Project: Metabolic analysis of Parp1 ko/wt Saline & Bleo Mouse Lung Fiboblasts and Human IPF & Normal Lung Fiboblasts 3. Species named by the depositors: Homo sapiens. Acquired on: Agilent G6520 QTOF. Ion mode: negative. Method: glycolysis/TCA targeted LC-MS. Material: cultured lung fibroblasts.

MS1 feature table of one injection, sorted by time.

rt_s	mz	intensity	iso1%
1995	121.033	9.7e2	-
1995	339.030	6.6e2	-
1996	241.216	1.2e3	-
1996	235.181	1.1e3	-
1996	177.039	8.3e2	-
1998	325.017	6.5e2	-
1999	171.099	8.6e2	-
1999	271.156	6.6e2	-
1999	176.893	5.0e2	-
2000	121.031	1.0e3	-
2000	274.051	7.1e2	-
2000	151.048	6.1e2	-
2000	347.009	5.7e2	-
2001	130.085	6.3e2	-
2005	250.039	5.3e2	-
2006	249.974	6.4e2	-
2006	332.911	4.9e2	-
2007	357.928	9.8e2	-
2007	1177.242	7.1e2	-
2007	999.018	6.9e2	-
2007	757.979	6.8e2	-
2007	152.931	6.4e2	-
2007	257.924	6.0e2	-
2007	984.986	5.5e2	-
2007	469.938	5.1e2	-
2008	269.245	6.6e2	-
2008	209.069	6.5e2	-
2008	233.925	5.8e2	-
2009	233.920	5.8e2	-
2010	276.932	5.2e2	-
2011	608.108	6.8e2	-
2011	709.943	5.1e2	-
2011	828.990	4.9e2	-
2012	225.075	6.0e2	-
2013	130.088	7.9e2	-
2013	423.089	4.8e2	-
2014	136.933	9.2e2	-
2016	138.019	1.1e3	-
2016	272.885	9.7e2	-
2016	969.006	7.3e2	-
